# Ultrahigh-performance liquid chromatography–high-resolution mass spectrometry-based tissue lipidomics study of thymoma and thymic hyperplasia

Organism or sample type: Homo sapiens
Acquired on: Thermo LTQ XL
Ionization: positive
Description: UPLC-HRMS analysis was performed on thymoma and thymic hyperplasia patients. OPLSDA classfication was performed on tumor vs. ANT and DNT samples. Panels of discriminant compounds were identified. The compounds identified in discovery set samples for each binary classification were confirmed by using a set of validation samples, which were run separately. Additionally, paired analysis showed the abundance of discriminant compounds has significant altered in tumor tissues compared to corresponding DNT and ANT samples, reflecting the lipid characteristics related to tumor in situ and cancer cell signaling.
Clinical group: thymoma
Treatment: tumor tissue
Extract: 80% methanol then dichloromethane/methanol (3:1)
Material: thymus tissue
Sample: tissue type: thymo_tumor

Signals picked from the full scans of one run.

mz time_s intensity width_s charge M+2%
113.107 7 1.6e5 11 - -
113.107 11 1.6e5 6 - -
113.107 13 1.5e5 9 - -
177.033 16 1.2e5 13 - -
115.122 16 1.2e5 13 - -
113.107 17 1.6e5 14 - -
102.127 18 2.8e5 7 - -
102.127 22 2.8e5 6 - -
118.086 23 1.2e5 17 - -
177.033 24 1.2e5 7 - -
132.101 29 3.1e5 3 - -
114.066 29 1.8e5 3 - -
258.110 29 1.2e5 3 - -
104.106 31 3.5e7 4 1 -
204.123 31 5.1e6 5 1 -
162.112 31 3.6e6 7 1 -
118.086 31 9.4e5 5 - -
218.138 31 1.3e5 5 - -
120.101 31 1.2e5 4 - -
144.101 31 1.1e5 5 - -
158.964 32 4.8e6 5 1 -
105.110 32 1.7e6 5 1 -
232.154 32 1.3e6 4 1 -
102.127 32 1.1e6 4 1 4
358.201 32 1.0e6 5 1 -
226.951 32 5.6e5 6 - -
294.939 32 5.2e5 6 1 -
162.148 32 5.1e5 5 - -
282.170 32 5.0e5 6 1 -
216.922 32 3.3e5 5 - -
284.910 32 3.3e5 5 - -
352.897 32 2.9e5 4 - -
362.925 32 2.7e5 4 - -
137.070 32 2.7e5 4 - -
305.156 32 2.3e5 4 1 -
160.133 32 2.1e5 4 - -
146.117 32 1.9e5 4 - -
430.912 32 1.6e5 4 - -
246.170 32 1.1e5 6 - -
199.990 33 9.2e5 5 - -
132.076 33 8.0e5 7 - -
112.086 33 4.7e5 4 - -
114.066 33 4.2e5 6 - -
155.054 33 3.6e5 4 - -
261.131 33 2.2e5 4 1 -
310.912 33 2.1e5 4 - -
166.122 33 2.1e5 4 - -
126.021 33 1.5e5 9 - -
104.106 34 3.0e7 4 1 -
132.101 34 2.4e6 8 1 -
218.211 34 1.7e6 5 1 -
118.086 34 1.3e6 7 1 -
174.938 34 1.3e6 6 - -
130.159 34 9.6e5 6 1 -
169.076 34 9.5e5 4 1 -
275.212 34 6.1e5 4 1 -
262.237 34 5.8e5 4 1 -
137.045 34 5.1e5 7 1 -
242.925 34 1.8e5 4 - -
147.076 34 1.6e5 10 - -
235.180 34 1.5e5 4 1 -
121.974 34 1.3e5 7 - -
246.243 35 1.3e6 5 1 -
490.279 35 1.2e6 4 1 -
166.086 35 7.6e5 6 1 -
116.070 35 7.0e5 4 1 -
290.269 35 4.8e5 4 1 -
555.246 35 1.8e5 4 - -
100.075 35 1.4e5 5 - -
126.102 35 1.2e5 7 - -
516.329 35 1.2e5 4 - -
123.055 35 1.1e5 5 - -
104.106 36 9.3e6 4 - -
425.136 36 6.8e6 5 1 3
409.162 36 2.8e6 4 1 1
811.310 36 1.8e6 4 1 6
518.310 36 9.0e5 5 1 2
106.950 36 2.3e5 6 - -
498.257 36 1.7e5 4 1 -
404.207 36 7.4e6 6 1 1
839.342 36 3.0e6 4 1 7
387.180 36 1.1e6 5 1 -
453.167 37 5.5e6 6 1 3
104.106 37 5.4e6 5 - -
437.193 37 1.9e6 6 1 1
148.060 37 3.2e5 12 - -
147.112 37 1.8e5 13 - -
682.425 37 1.2e5 4 - -
867.372 38 1.6e6 5 1 7
710.458 38 4.8e5 4 1 5
384.307 38 4.3e5 5 1 -
340.281 38 2.9e5 5 1 -
660.445 38 2.6e5 6 1 -
274.286 38 2.2e5 8 1 -
274.289 38 1.9e5 7 1 -
274.257 38 1.2e5 7 1 -
432.238 39 1.6e7 7 1 2
318.300 39 1.5e7 6 1 1
362.326 39 2.6e6 7 1 1
415.211 39 2.3e6 6 1 1
846.438 39 1.8e5 4 1 16
851.393 39 1.2e5 5 1 16
274.274 40 6.5e7 7 1 1
688.478 40 3.8e6 5 1 3
230.248 41 1.4e6 6 1 -
644.449 41 3.5e5 5 1 5
275.283 41 1.3e5 7 - -
460.269 42 4.0e6 10 1 1
274.283 42 3.9e5 6 1 -
286.310 42 3.9e5 5 1 -
274.261 42 1.7e5 4 1 -
518.285 42 1.7e5 4 1 -
316.284 43 1.8e5 6 1 -
294.242 43 6.4e5 7 1 -
118.086 43 4.5e5 9 - -
256.263 43 1.7e5 4 - -
272.259 44 9.7e5 5 1 -
390.357 44 2.9e5 4 1 -
278.247 44 1.5e5 7 1 -
339.300 44 1.5e5 5 1 -
302.305 45 4.1e6 5 1 1
346.331 45 1.8e6 5 1 -
116.070 45 2.5e5 9 - -
102.127 45 1.5e5 8 - -
500.275 46 3.1e5 5 1 -
359.326 46 1.5e5 5 1 -
114.065 46 1.4e5 9 - -
104.106 47 3.0e6 9 - -
341.316 47 1.6e6 5 1 -
318.240 47 1.2e6 5 1 -
280.263 47 6.4e5 7 1 -
343.331 47 4.7e5 6 1 -
532.383 47 4.6e5 4 1 2
334.214 47 4.1e5 5 1 3
320.255 47 3.1e5 6 1 -
576.408 47 1.8e5 5 1 -
296.258 48 4.3e6 6 1 1
568.339 48 9.7e5 4 1 -
488.357 48 9.3e5 5 1 -
548.273 48 8.4e5 4 1 -
493.313 48 4.0e5 4 1 -
509.285 48 1.6e5 4 1 -
526.292 49 1.0e7 5 1 -
368.425 49 1.6e6 5 1 1
400.305 49 1.4e6 4 1 -
444.331 49 1.4e6 5 1 1
449.286 49 6.8e5 5 1 -
405.260 49 6.7e5 4 1 -
389.111 49 2.7e5 4 - -
566.319 49 2.4e5 4 1 -
465.260 49 1.8e5 5 1 -
1051.576 49 1.5e5 4 1 29
421.234 49 1.4e5 4 1 -
544.339 50 8.8e6 6 1 3
356.279 50 7.9e5 4 1 -
494.323 50 1.8e5 5 1 -
524.274 51 1.3e6 6 1 5
1027.578 51 7.5e5 4 1 -
1045.622 51 1.8e5 4 1 -
502.292 51 2.6e7 6 1 5
520.339 51 2.4e6 5 1 2
1003.579 51 2.1e6 4 1 8
298.274 51 9.5e5 6 1 -
374.362 52 4.9e5 5 1 -
300.289 52 4.1e5 5 1 -
570.353 52 3.7e5 6 1 -
324.289 52 2.7e5 6 1 -
528.307 53 3.6e6 7 1 2
330.336 53 2.1e6 5 1 1
478.292 53 1.6e6 5 1 -
546.353 53 9.6e5 5 1 3
400.377 53 2.9e5 4 1 -
298.346 53 1.1e5 4 - -
504.306 55 1.7e6 6 1 2
356.352 55 1.0e6 4 1 -
400.341 55 5.2e5 4 1 -
524.296 55 3.2e5 6 1 -
650.400 55 1.2e5 8 1 -
572.370 56 6.4e5 4 1 3
426.357 56 3.2e5 4 1 -
610.369 56 2.3e5 4 1 -
518.320 57 1.8e5 4 1 -
580.359 57 1.6e5 9 1 -
496.339 58 1.0e7 7 1 3
530.323 58 6.8e6 6 1 3
522.354 58 4.5e6 6 1 2
594.375 58 1.2e6 7 1 2
352.320 58 2.5e5 5 1 -
652.416 58 1.1e5 6 1 -
454.292 59 1.4e6 6 1 1
636.385 59 1.7e5 7 1 -
480.308 59 8.8e6 6 1 3
620.390 59 3.5e5 6 1 -
666.432 59 2.6e5 5 1 -
704.447 59 1.6e5 5 1 -
548.369 59 1.3e5 6 1 -
646.405 59 1.3e5 5 1 -
1009.622 59 1.3e5 4 1 -
622.406 60 3.3e5 5 1 -
636.422 61 6.0e5 6 1 3
